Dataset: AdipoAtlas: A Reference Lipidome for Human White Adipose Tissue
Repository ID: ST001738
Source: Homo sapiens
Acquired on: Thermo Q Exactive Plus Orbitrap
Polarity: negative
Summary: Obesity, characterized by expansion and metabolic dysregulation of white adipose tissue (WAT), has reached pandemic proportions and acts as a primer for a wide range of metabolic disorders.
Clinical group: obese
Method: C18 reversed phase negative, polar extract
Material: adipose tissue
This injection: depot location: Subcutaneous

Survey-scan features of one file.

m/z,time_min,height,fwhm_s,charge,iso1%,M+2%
1152.762,19.88,1.2e5,10,1,70,28
313.078,19.88,4.9e4,8,-,-,-
374.906,19.88,1.2e5,36,-,-,-
239.060,19.88,5.2e4,11,-,-,-
816.612,19.92,2.0e5,15,-,-,-
845.666,19.92,9.7e4,14,-,-,-
400.909,19.92,5.3e4,37,-,-,-
702.544,19.92,5.2e4,9,1,50,-
1047.621,19.92,4.3e4,11,1,56,-
682.584,19.92,3.8e4,13,-,-,-
160.976,19.93,1.2e5,2,-,-,-
805.582,19.93,4.0e4,10,-,-,-
644.851,19.93,3.8e4,20,-,-,-
240.929,19.94,7.5e4,35,-,-,-
300.902,19.94,6.9e4,26,-,-,-
148.950,19.94,4.0e4,39,-,-,-
707.594,19.95,2.7e5,10,1,47,12
979.634,19.95,7.3e4,12,1,52,20
644.596,19.95,5.9e4,7,-,-,-
680.575,19.96,7.6e5,9,1,49,30
843.659,19.96,7.0e5,13,1,58,-
911.647,19.96,1.6e5,13,1,59,-
817.616,19.96,1.2e5,13,-,-,-
716.600,19.96,1.1e5,8,1,43,-
758.591,19.96,1.1e5,10,1,51,-
884.600,19.96,5.2e4,11,1,48,-
790.597,19.96,4.2e4,19,-,-,-
134.865,19.97,1.2e6,7,-,-,-
1078.753,20.06,3.8e4,17,-,-,-
983.621,20.07,3.7e4,17,-,-,-
134.865,20.08,9.7e5,3,-,-,-
628.544,20.09,8.6e4,11,1,50,-
1130.628,20.09,4.5e4,18,1,46,-
925.662,20.10,1.1e6,16,1,53,15
638.573,20.10,9.9e5,10,1,42,9
993.650,20.10,3.7e5,19,1,57,17
818.628,20.10,1.0e5,26,1,57,-
1062.640,20.10,9.2e4,18,1,32,-
990.709,20.10,8.3e4,9,1,54,21
987.633,20.10,7.2e4,15,1,58,-
915.634,20.10,6.9e4,15,1,51,33
102.854,20.10,4.9e4,12,-,-,-
847.646,20.11,1.1e5,15,1,64,-
793.615,20.11,4.1e4,13,-,-,-
667.598,20.11,3.9e4,9,-,-,-
134.865,20.12,9.7e5,13,-,-,-
1061.637,20.13,1.6e5,21,-,-,-
1055.620,20.13,5.4e4,16,1,52,-
797.650,20.14,1.1e5,15,1,55,-
792.612,20.14,6.9e4,17,-,-,-
918.695,20.14,6.3e4,10,-,-,-
690.586,20.15,4.0e4,9,-,-,-
1197.611,20.17,3.8e4,20,1,68,-
922.660,20.17,3.7e4,10,-,-,-
750.544,20.18,3.8e5,9,1,45,10
854.672,20.18,2.7e5,10,1,47,16
654.560,20.18,2.3e5,11,1,51,23
968.711,20.18,2.0e5,10,1,66,23
700.528,20.18,1.6e5,10,1,40,12
1129.624,20.18,7.8e4,19,-,-,-
732.576,20.18,5.4e4,11,1,49,-
648.593,20.18,4.4e4,11,-,-,-
919.699,20.18,4.0e4,10,-,-,-
1036.698,20.19,5.8e4,10,1,78,-
160.976,20.23,1.5e5,21,-,-,-
134.865,20.31,9.1e5,5,-,-,-
636.594,20.31,1.2e5,10,1,41,-
692.621,20.31,4.0e4,13,-,-,-
1035.621,20.35,1.2e5,23,1,58,24
771.636,20.35,7.7e4,12,1,46,18
899.647,20.36,7.9e5,17,1,47,15
961.617,20.36,5.2e4,16,-,-,-
828.657,20.37,3.6e5,10,1,52,-
678.604,20.37,3.2e5,9,1,41,-
967.634,20.37,2.9e5,20,1,49,-
160.976,20.37,1.4e5,5,-,-,-
821.631,20.37,9.4e4,15,1,47,30
726.544,20.37,8.2e4,8,-,-,-
710.630,20.37,5.9e4,11,-,-,-
860.638,20.37,5.0e4,19,-,-,-
1029.605,20.37,4.0e4,13,1,49,-
957.606,20.37,3.8e4,17,1,53,40
134.865,20.38,9.4e5,6,-,-,-
889.618,20.38,4.4e4,21,1,66,44
115.021,20.40,8.9e4,51,-,-,-
897.648,20.40,3.7e4,11,-,-,-
1103.609,20.43,6.5e4,20,-,-,-
160.976,20.44,1.4e5,4,-,-,-
704.620,20.46,1.2e5,10,1,50,14
871.691,20.46,1.0e5,37,1,56,-
896.645,20.46,6.0e4,10,-,-,-
969.640,20.46,5.6e4,20,1,21,-
640.589,20.46,4.9e4,8,1,54,-
1171.596,20.46,3.7e4,20,-,-,-
1104.612,20.48,3.8e4,19,-,-,-
239.060,20.50,6.1e4,9,-,-,-
1092.769,20.57,5.8e4,15,1,67,-
134.865,20.58,1.2e6,10,-,-,-
652.589,20.59,2.6e5,10,1,40,-
860.695,20.59,7.2e4,15,-,-,-
642.560,20.59,5.9e4,8,-,-,-
134.865,20.63,1.2e6,5,-,-,-
744.555,20.63,9.3e4,9,1,54,-
668.593,20.63,7.8e4,9,-,-,-
666.596,20.64,2.6e5,10,-,-,-
160.976,20.64,1.6e5,6,-,-,-
962.721,20.64,5.2e4,9,1,72,26
678.604,20.66,9.4e5,11,1,48,10
669.579,20.66,1.1e5,10,-,-,-
693.614,20.66,1.0e5,10,1,41,-
670.571,20.66,7.2e4,8,1,32,-
679.634,20.66,3.8e4,10,-,-,-
695.594,20.67,5.4e4,11,1,43,-
668.575,20.71,1.7e5,11,-,-,-
160.976,20.73,1.8e5,6,-,-,-
667.599,20.77,1.5e5,20,-,-,-
641.584,20.77,1.5e5,9,-,-,-
711.558,20.77,5.4e4,11,-,-,-
668.604,20.80,5.6e4,9,-,-,-
640.580,20.81,3.6e5,8,-,-,-
642.577,20.81,1.1e5,9,1,50,-
624.593,20.81,7.4e4,11,-,-,-
316.887,20.81,4.0e4,98,-,-,-
160.976,20.83,1.9e5,9,-,-,-
833.675,20.85,8.5e4,15,1,75,-
756.591,20.85,6.6e4,14,-,-,-
843.676,20.85,5.9e4,10,-,-,-
1181.797,20.86,4.7e4,11,-,-,-
1180.793,20.89,7.3e4,11,-,-,-
710.613,20.92,9.1e4,12,-,-,-
646.613,20.92,3.9e4,10,-,-,-
682.591,20.93,5.7e5,11,-,-,-
842.672,20.93,1.1e5,11,-,-,-
760.607,20.93,8.2e4,11,1,41,-
684.586,20.94,1.7e5,10,1,54,13
718.616,20.94,6.1e4,11,1,49,-
709.610,20.95,2.2e5,12,-,-,-
982.653,20.95,7.9e4,15,-,-,-
1049.637,20.95,7.6e4,17,-,-,-
913.663,20.97,3.3e5,17,1,45,-
1106.785,20.97,1.2e5,10,-,-,-
718.635,20.97,5.9e4,8,-,-,-
1050.640,20.97,4.7e4,15,-,-,-
160.976,21.02,1.8e5,8,-,-,-
981.650,21.02,1.5e5,19,-,-,-
1107.788,21.02,7.8e4,11,-,-,-
915.669,21.02,5.3e4,14,-,-,-
1117.624,21.02,5.0e4,16,1,68,-
690.640,21.03,3.7e4,12,-,-,-
1018.741,21.06,9.0e4,10,1,62,20
239.060,21.06,5.0e4,9,-,-,-
160.976,21.08,1.6e5,4,-,-,-
440.889,21.10,8.4e4,136,-,-,-
734.591,21.10,4.3e4,11,1,44,-
754.656,21.10,3.8e4,10,1,52,-
248.900,21.10,3.7e4,104,-,-,-
656.575,21.12,3.6e5,11,-,-,-
136.862,21.12,2.4e5,261,-,-,-
658.571,21.14,1.0e5,11,1,48,-
667.608,21.15,6.6e5,11,1,24,5
683.594,21.15,3.3e5,13,1,20,-
160.976,21.15,1.7e5,2,-,-,-
657.579,21.15,1.6e5,11,1,16,-
728.560,21.15,6.5e4,11,-,-,-
706.635,21.16,8.4e4,12,-,-,-
806.597,21.16,4.5e4,11,-,-,-
134.866,21.17,5.0e5,5,-,-,-
508.876,21.21,8.2e4,143,-,-,-
594.854,21.21,4.4e4,16,-,-,-
136.863,21.23,8.3e5,257,-,-,-
112.987,21.23,5.1e4,19,-,-,-
560.886,21.23,4.6e4,16,-,-,-
782.831,21.23,3.7e4,20,-,-,-
718.855,21.24,1.0e5,21,-,-,-
786.843,21.24,5.9e4,17,-,-,-
576.864,21.25,7.4e4,45,-,-,-
265.875,21.25,6.9e4,183,-,-,-
372.901,21.25,5.7e4,116,-,-,-
492.899,21.25,5.3e4,27,-,-,-
216.937,21.26,5.5e4,54,-,-,-
714.844,21.26,5.1e4,22,-,-,-
708.826,21.26,3.7e4,14,-,-,-
694.636,21.27,6.4e4,9,1,62,-
792.860,21.27,5.8e4,18,-,-,-
666.631,21.27,5.1e4,10,-,-,-
664.625,21.28,4.3e5,11,-,-,-
665.628,21.31,2.0e5,10,-,-,-
654.596,21.31,7.4e4,9,1,53,34
886.710,21.32,4.1e4,18,-,-,-
885.706,21.35,6.2e4,15,-,-,-
160.976,21.35,1.7e5,6,-,-,-
924.676,21.35,6.0e4,10,1,50,-
846.659,21.36,5.8e4,10,-,-,-
707.639,21.36,4.4e4,10,-,-,-
856.688,21.37,2.4e5,9,1,51,16
1120.800,21.41,4.4e4,15,-,-,-
862.700,21.43,6.9e4,16,-,-,-
160.976,21.46,1.9e5,6,-,-,-
927.678,21.47,5.0e5,20,1,55,16
1063.653,21.47,1.2e5,22,1,64,-
799.667,21.47,4.8e4,10,-,-,-
1199.627,21.47,4.8e4,23,1,75,-
134.865,21.48,1.1e6,3,-,-,-
995.665,21.48,2.5e5,19,1,60,18
1131.640,21.48,9.3e4,19,1,57,-
668.620,21.48,5.6e4,9,1,61,-
850.665,21.48,3.7e4,20,-,-,-
174.952,21.49,3.8e4,25,-,-,-
160.976,21.52,1.7e5,4,-,-,-
849.662,21.53,5.1e4,21,-,-,-
712.646,21.53,4.9e4,10,1,49,-
917.649,21.53,4.4e4,14,-,-,-
970.756,21.54,1.0e5,11,1,72,-
239.060,21.54,4.2e4,10,-,-,-
1061.774,21.55,5.1e4,22,-,-,-
680.620,21.59,7.7e5,10,1,46,-
672.587,21.60,4.6e4,11,-,-,-
706.635,21.61,8.7e4,11,-,-,-
160.976,21.61,1.8e5,7,-,-,-
670.591,21.62,1.8e5,10,1,48,-
682.626,21.62,8.3e4,9,1,18,-
697.610,21.62,8.1e4,12,1,33,-
158.978,21.68,1.2e6,160,-,-,-
160.976,21.69,1.8e5,6,-,-,-
696.634,21.73,4.3e4,9,-,-,-
680.647,21.76,1.0e5,9,-,-,-
695.629,21.77,6.0e4,11,-,-,-
678.640,21.79,7.9e5,10,1,45,-
668.612,21.79,1.8e5,10,1,54,27
652.625,21.79,7.0e4,11,-,-,-
692.656,21.79,5.0e4,10,-,-,-
160.976,21.80,1.9e5,9,-,-,-
1134.816,21.80,3.7e4,15,-,-,-
356.888,21.83,3.8e4,102,-,-,-
720.651,21.84,4.1e4,12,-,-,-
181.976,21.93,4.2e4,61,-,-,-
1075.790,21.94,9.0e4,16,1,63,23
356.924,21.94,3.9e4,25,-,-,-
394.892,21.95,4.7e4,63,-,-,-
384.875,21.95,4.6e4,22,-,-,-
666.641,21.96,3.7e4,12,-,-,-
985.775,21.99,8.6e4,19,-,-,-
160.976,22.01,1.8e5,10,-,-,-
685.610,22.01,1.8e5,11,-,-,-
984.771,22.01,1.3e5,19,-,-,-
687.606,22.01,6.2e4,10,-,-,-
808.613,22.01,4.3e4,9,1,54,-
720.632,22.01,4.2e4,9,-,-,-
873.706,22.02,6.0e4,28,-,-,-
216.937,22.02,5.8e4,9,-,-,-
628.873,22.03,3.7e4,48,-,-,-
684.606,22.04,4.0e5,11,-,-,-
711.626,22.04,1.6e5,10,1,49,-
686.602,22.04,1.2e5,11,-,-,-
447.909,22.05,5.0e4,123,-,-,-
594.854,22.06,6.7e4,100,-,-,-
762.623,22.06,4.0e4,11,1,59,-
650.868,22.06,2.3e5,123,-,-,-
644.851,22.08,6.0e4,64,-,-,-
712.838,22.10,4.0e4,75,-,-,-
396.891,22.10,3.9e4,143,-,-,-
515.896,22.11,6.5e4,84,-,-,-
974.743,22.11,3.8e4,19,1,82,-
506.861,22.14,4.7e4,116,-,-,-
216.937,22.15,6.0e4,12,-,-,-
520.849,22.15,3.7e4,75,-,-,-
134.865,22.17,1.2e6,4,-,-,-
191.946,22.17,5.0e4,126,-,-,-
354.909,22.18,4.6e4,35,-,-,-
514.893,22.18,5.1e5,156,-,-,-
662.842,22.19,4.9e4,90,-,-,-
424.911,22.19,4.7e4,133,-,-,-
438.874,22.19,4.4e4,109,-,-,-
232.764,22.19,4.3e4,59,-,-,-
504.864,22.21,1.3e5,122,-,-,-
640.839,22.21,7.7e4,113,-,-,-
380.863,22.22,3.7e4,54,-,-,-
230.766,22.23,3.8e4,57,-,-,-
368.889,22.26,1.5e5,128,-,-,-
436.877,22.26,1.3e5,119,-,-,-
226.963,22.26,5.9e4,24,-,-,-
216.937,22.27,6.0e4,22,-,-,-
263.877,22.28,1.4e5,189,-,-,-
462.880,22.31,5.1e4,84,-,-,-
172.958,22.31,8.6e4,10,-,-,-
138.860,22.32,1.6e5,251,-,-,-
988.756,22.32,5.1e4,9,1,54,-
696.651,22.32,4.8e4,8,1,45,-
1000.794,22.34,5.0e4,9,-,-,-
998.787,22.37,2.1e5,12,1,62,-
725.641,22.37,3.3e5,10,1,44,-
776.638,22.38,7.6e4,8,1,43,-
530.867,22.38,6.1e4,85,-,-,-
662.643,22.38,4.7e4,7,1,44,-
158.978,22.39,1.2e6,3,-,-,-
698.622,22.39,7.1e5,10,1,48,30
822.628,22.40,7.6e4,10,1,65,-
854.830,22.42,6.1e4,90,-,-,-
734.647,22.44,5.7e4,9,-,-,-
711.661,22.44,5.1e4,8,-,-,-
727.648,22.44,3.8e4,11,-,-,-
572.851,22.48,1.1e5,117,-,-,-
158.978,22.49,1.2e6,10,-,-,-
718.855,22.49,1.6e5,104,-,-,-
666.842,22.50,4.2e4,103,-,-,-
391.896,22.50,3.7e4,75,-,-,-
459.884,22.54,3.8e4,6,-,-,-
458.868,22.55,4.8e4,146,-,-,-
582.881,22.56,3.8e5,130,-,-,-
568.840,22.57,8.0e4,92,-,-,-
370.886,22.57,5.9e4,117,-,-,-
158.978,22.58,1.2e6,2,-,-,-
583.884,22.58,5.3e4,103,-,-,-
598.854,22.60,6.3e4,100,-,-,-
160.935,22.60,5.8e4,84,-,-,-
112.983,22.60,5.2e4,24,-,-,-
498.916,22.61,1.4e5,155,-,-,-
322.893,22.63,4.0e4,130,-,-,-
244.888,22.63,4.1e4,129,-,-,-
158.978,22.65,1.2e6,4,-,-,-
312.875,22.65,3.7e4,112,-,-,-
1012.803,22.72,1.0e5,11,1,59,26
156.981,22.72,4.9e4,70,-,-,-
158.978,22.73,1.1e6,3,-,-,-
594.843,22.75,5.6e4,67,-,-,-
574.848,22.75,3.8e4,109,-,-,-
708.826,22.76,6.2e4,105,-,-,-
216.937,22.76,5.7e4,27,-,-,-
158.978,22.76,1.1e6,3,-,-,-
100.933,22.76,3.6e5,122,-,-,-
844.801,22.76,3.9e4,8,-,-,-
401.925,22.77,1.0e5,147,-,-,-
570.837,22.77,5.4e4,96,-,-,-
808.834,22.77,3.9e4,70,-,-,-
1002.774,22.77,3.8e4,13,-,-,-
134.865,22.78,1.2e6,3,-,-,-
451.291,22.78,1.2e5,17,1,24,-
146.966,22.78,1.1e5,104,-,-,-
458.879,22.78,9.2e4,126,-,-,-
428.961,22.78,4.4e4,127,-,-,-
366.874,22.79,5.7e4,126,-,-,-
526.866,22.82,7.8e4,119,1,46,-
134.865,22.83,1.2e6,3,-,-,-
160.976,22.84,1.9e5,95,-,-,-
158.975,22.86,7.5e5,6,-,-,-
116.928,22.86,9.2e4,187,-,-,-
469.913,22.86,8.8e4,120,-,-,-
158.978,22.88,1.1e6,6,-,-,-
522.914,22.88,5.3e4,103,-,-,-
526.855,22.89,6.9e4,84,-,-,-
230.900,22.89,4.8e4,136,-,-,-
134.865,22.90,1.2e6,7,-,-,-
158.978,22.90,1.2e6,8,-,-,-
605.888,22.90,5.7e4,103,-,-,-
101.934,22.90,5.5e4,89,-,-,-
420.900,22.90,4.5e4,99,-,-,-
364.877,22.91,7.6e4,143,-,-,-
500.853,22.94,8.7e4,110,-,-,-
115.921,22.95,5.0e5,125,-,-,-
159.975,22.95,1.0e5,107,-,-,-
116.921,22.95,7.6e4,106,-,-,-
333.938,22.95,1.4e5,145,-,-,-
702.878,22.95,5.5e4,95,-,-,-
434.862,22.95,5.0e4,96,-,-,-
488.887,22.95,4.3e4,101,-,-,-
604.872,22.96,1.3e5,142,-,-,-
158.978,23.00,1.2e6,6,-,-,-
1026.819,23.00,6.2e4,10,1,64,31
134.865,23.01,1.2e6,2,-,-,-
704.815,23.01,4.6e4,67,-,-,-
134.865,23.04,1.1e6,5,-,-,-
444.891,23.05,1.5e5,142,-,-,-
590.902,23.05,4.4e4,75,-,-,-
786.843,23.06,8.7e4,109,-,-,-
648.853,23.06,6.3e4,85,-,-,-
512.878,23.07,1.4e5,134,-,-,-
128.035,23.07,8.2e4,368,-,-,-
776.814,23.07,3.9e4,96,-,-,-
740.846,23.08,5.7e4,93,-,-,-
216.937,23.08,5.9e4,10,-,-,-
181.976,23.08,4.0e4,6,-,-,-
119.947,23.09,8.3e4,151,-,-,-
112.983,23.10,4.9e4,4,-,-,-
158.978,23.12,1.1e6,6,-,-,-
158.975,23.12,7.0e5,4,-,-,-
134.865,23.13,1.1e6,6,-,-,-
137.035,23.13,7.8e4,494,-,-,-
205.014,23.14,5.5e4,56,-,-,-
181.976,23.16,4.1e4,5,-,-,-
646.856,23.19,2.2e5,101,-,-,-
657.888,23.20,6.5e4,95,-,-,-
638.824,23.20,4.2e4,71,-,-,-
673.875,23.20,3.8e4,33,-,-,-
158.978,23.22,1.1e6,17,-,-,-
134.865,23.22,1.1e6,7,-,-,-
165.979,23.22,2.5e5,353,-,-,-
714.844,23.23,1.3e5,98,-,-,-
443.897,23.24,4.0e4,100,-,-,-
134.865,23.25,1.1e6,6,-,-,-
158.975,23.25,6.5e5,14,-,-,-
